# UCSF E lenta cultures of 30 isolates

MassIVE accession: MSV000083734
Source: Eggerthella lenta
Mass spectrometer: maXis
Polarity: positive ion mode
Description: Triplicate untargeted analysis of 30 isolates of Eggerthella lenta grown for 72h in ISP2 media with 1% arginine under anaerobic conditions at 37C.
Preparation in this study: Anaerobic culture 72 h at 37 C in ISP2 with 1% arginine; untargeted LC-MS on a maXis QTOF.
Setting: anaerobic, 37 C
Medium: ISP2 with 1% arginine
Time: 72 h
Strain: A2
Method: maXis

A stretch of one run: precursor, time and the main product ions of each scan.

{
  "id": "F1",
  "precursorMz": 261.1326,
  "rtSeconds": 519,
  "mz_array": [101.061, 125.046, 141.054, 155.103, 183.099, 191.000, 192.025, 205.085, 251.910, 261.133],
  "intensity_array": [87, 47, 54, 70, 63, 51, 46, 56, 54, 1000]
}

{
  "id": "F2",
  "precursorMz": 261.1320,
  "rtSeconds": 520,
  "mz_array": [93.071, 101.068, 103.050, 144.965, 147.021, 153.063, 161.070, 233.130, 233.899, 261.131],
  "intensity_array": [55, 55, 53, 57, 74, 64, 110, 50, 66, 1000]
}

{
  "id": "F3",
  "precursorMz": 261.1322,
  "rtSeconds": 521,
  "mz_array": [95.086, 97.064, 154.989, 161.096, 185.004, 191.000, 197.141, 202.107, 215.087, 261.133],
  "intensity_array": [94, 59, 59, 51, 70, 59, 57, 62, 61, 1000]
}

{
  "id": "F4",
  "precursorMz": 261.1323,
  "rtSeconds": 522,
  "mz_array": [103.059, 123.082, 152.058, 163.961, 196.146, 201.115, 204.007, 221.082, 228.898, 261.132],
  "intensity_array": [84, 152, 64, 86, 60, 69, 58, 79, 84, 1000]
}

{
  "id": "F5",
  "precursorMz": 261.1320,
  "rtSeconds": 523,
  "mz_array": [95.088, 119.085, 123.082, 135.122, 155.101, 165.092, 188.033, 202.128, 257.912, 261.128],
  "intensity_array": [105, 178, 233, 102, 97, 86, 134, 79, 73, 1000]
}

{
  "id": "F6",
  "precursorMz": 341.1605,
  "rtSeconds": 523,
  "mz_array": [82.075, 95.086, 121.103, 123.042, 123.078, 137.061, 164.085, 321.276, 339.150, 341.163],
  "intensity_array": [252, 211, 322, 226, 204, 296, 233, 204, 207, 1000]
}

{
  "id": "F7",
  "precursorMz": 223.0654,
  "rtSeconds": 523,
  "mz_array": [111.045, 123.046, 155.975, 191.005, 196.977, 200.975, 207.036, 208.037, 209.014, 223.066],
  "intensity_array": [127, 125, 201, 140, 127, 140, 1000, 309, 192, 797]
}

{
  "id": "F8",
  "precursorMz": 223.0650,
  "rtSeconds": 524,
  "mz_array": [95.084, 137.054, 156.987, 182.966, 191.002, 200.975, 207.032, 208.035, 209.012, 223.068],
  "intensity_array": [246, 196, 242, 208, 358, 292, 783, 204, 1000, 817]
}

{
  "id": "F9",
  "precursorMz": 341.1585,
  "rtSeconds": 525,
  "mz_array": [121.065, 123.043, 123.081, 127.074, 138.065, 181.093, 209.079, 253.219, 339.139, 341.161],
  "intensity_array": [208, 187, 248, 330, 289, 286, 320, 201, 303, 1000]
}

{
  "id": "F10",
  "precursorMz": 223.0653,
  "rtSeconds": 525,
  "mz_array": [133.019, 164.984, 191.002, 192.004, 198.984, 200.971, 207.032, 209.010, 209.036, 223.063],
  "intensity_array": [146, 142, 407, 135, 108, 177, 1000, 225, 106, 377]
}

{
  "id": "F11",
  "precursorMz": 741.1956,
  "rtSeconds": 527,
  "mz_array": [147.066, 149.045, 207.035, 221.086, 281.054, 299.062, 300.066, 326.970, 359.030, 429.091],
  "intensity_array": [236, 423, 203, 225, 274, 1000, 231, 183, 327, 177]
}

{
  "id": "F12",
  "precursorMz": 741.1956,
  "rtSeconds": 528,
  "mz_array": [147.066, 149.045, 221.085, 239.097, 281.052, 299.063, 300.064, 355.072, 359.029, 429.088],
  "intensity_array": [354, 359, 242, 284, 403, 1000, 263, 234, 247, 275]
}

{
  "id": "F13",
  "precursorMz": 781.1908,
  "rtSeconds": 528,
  "mz_array": [123.041, 197.078, 207.035, 226.045, 267.001, 371.104, 372.103, 373.096, 693.991, 781.187],
  "intensity_array": [146, 118, 219, 135, 148, 204, 195, 179, 239, 1000]
}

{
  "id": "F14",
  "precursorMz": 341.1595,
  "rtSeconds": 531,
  "mz_array": [83.086, 95.047, 109.101, 119.081, 123.045, 137.065, 209.080, 251.132, 339.147, 341.161],
  "intensity_array": [296, 313, 258, 245, 403, 223, 283, 373, 412, 1000]
}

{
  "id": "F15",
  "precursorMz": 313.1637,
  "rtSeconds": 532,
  "mz_array": [85.034, 123.041, 165.169, 179.066, 181.085, 197.076, 223.063, 237.110, 311.154, 313.168],
  "intensity_array": [252, 412, 436, 304, 864, 268, 464, 376, 452, 1000]
}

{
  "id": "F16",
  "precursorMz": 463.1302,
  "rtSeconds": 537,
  "mz_array": [123.043, 191.002, 207.033, 209.012, 223.066, 224.064, 225.041, 281.051, 299.061, 355.072],
  "intensity_array": [322, 396, 1000, 503, 986, 367, 528, 319, 749, 325]
}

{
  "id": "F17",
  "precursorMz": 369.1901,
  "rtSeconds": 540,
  "mz_array": [123.081, 137.057, 141.091, 209.079, 223.094, 277.184, 308.163, 367.174, 367.215, 369.192],
  "intensity_array": [204, 241, 244, 195, 218, 213, 227, 345, 316, 1000]
}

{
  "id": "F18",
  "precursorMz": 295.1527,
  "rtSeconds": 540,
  "mz_array": [111.043, 121.100, 161.097, 237.118, 255.010, 265.026, 283.032, 293.144, 293.179, 295.153],
  "intensity_array": [641, 641, 528, 528, 472, 519, 877, 613, 566, 1000]
}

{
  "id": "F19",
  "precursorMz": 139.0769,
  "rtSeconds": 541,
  "mz_array": [97.068, 97.101, 99.078, 111.064, 116.973, 120.046, 121.090, 123.081, 126.968, 139.076],
  "intensity_array": [118, 33, 62, 52, 58, 62, 71, 48, 68, 1000]
}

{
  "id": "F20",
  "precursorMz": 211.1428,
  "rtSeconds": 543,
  "mz_array": [93.073, 114.095, 115.078, 151.060, 168.078, 169.085, 184.050, 193.128, 195.102, 211.146],
  "intensity_array": [118, 130, 171, 142, 283, 121, 116, 113, 118, 1000]
}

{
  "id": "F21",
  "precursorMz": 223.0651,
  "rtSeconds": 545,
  "mz_array": [75.043, 99.044, 109.103, 187.147, 191.003, 193.000, 207.033, 209.010, 209.034, 223.063],
  "intensity_array": [173, 228, 187, 192, 256, 228, 1000, 749, 256, 438]
}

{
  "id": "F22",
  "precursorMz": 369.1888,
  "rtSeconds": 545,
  "mz_array": [91.056, 123.042, 137.060, 177.090, 181.084, 209.092, 237.114, 285.013, 367.207, 369.188],
  "intensity_array": [271, 197, 327, 199, 227, 202, 291, 288, 291, 1000]
}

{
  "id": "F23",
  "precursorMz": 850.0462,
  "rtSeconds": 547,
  "mz_array": [109.106, 137.057, 181.080, 228.911, 245.934, 436.270, 675.983, 808.002, 808.996, 850.050],
  "intensity_array": [91, 101, 92, 86, 89, 80, 94, 1000, 139, 101]
}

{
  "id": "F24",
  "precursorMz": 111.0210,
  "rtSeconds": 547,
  "mz_array": [78.998, 83.998, 88.005, 93.002, 97.010, 98.006, 100.012, 101.011, 106.015, 109.026],
  "intensity_array": [267, 344, 1000, 73, 582, 359, 184, 71, 217, 71]
}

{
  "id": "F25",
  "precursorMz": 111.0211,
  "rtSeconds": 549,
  "mz_array": [79.001, 80.995, 84.948, 87.003, 88.005, 93.003, 97.011, 98.004, 98.996, 106.016],
  "intensity_array": [529, 150, 153, 143, 889, 134, 1000, 299, 127, 306]
}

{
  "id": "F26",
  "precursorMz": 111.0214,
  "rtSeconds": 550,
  "mz_array": [79.002, 84.002, 87.895, 88.005, 89.003, 93.005, 97.011, 98.009, 100.015, 106.019],
  "intensity_array": [390, 104, 62, 1000, 151, 124, 798, 399, 80, 140]
}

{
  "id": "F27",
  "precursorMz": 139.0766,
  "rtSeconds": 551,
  "mz_array": [83.942, 111.081, 113.062, 115.964, 121.075, 121.090, 121.102, 128.981, 130.956, 139.079],
  "intensity_array": [68, 79, 68, 68, 59, 57, 62, 64, 87, 1000]
}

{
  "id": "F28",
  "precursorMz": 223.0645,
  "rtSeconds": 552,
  "mz_array": [107.088, 119.084, 155.975, 162.967, 165.093, 191.004, 207.031, 209.013, 209.954, 223.065],
  "intensity_array": [207, 257, 171, 203, 297, 459, 1000, 194, 180, 680]
}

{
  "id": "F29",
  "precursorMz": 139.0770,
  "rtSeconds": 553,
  "mz_array": [85.029, 97.064, 112.053, 116.974, 121.031, 121.075, 121.103, 122.099, 125.060, 139.077],
  "intensity_array": [65, 98, 49, 96, 107, 53, 52, 64, 76, 1000]
}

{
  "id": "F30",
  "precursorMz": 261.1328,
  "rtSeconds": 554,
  "mz_array": [99.081, 114.031, 123.082, 137.137, 144.100, 152.985, 183.097, 188.100, 201.109, 261.131],
  "intensity_array": [39, 46, 48, 40, 47, 41, 44, 41, 87, 1000]
}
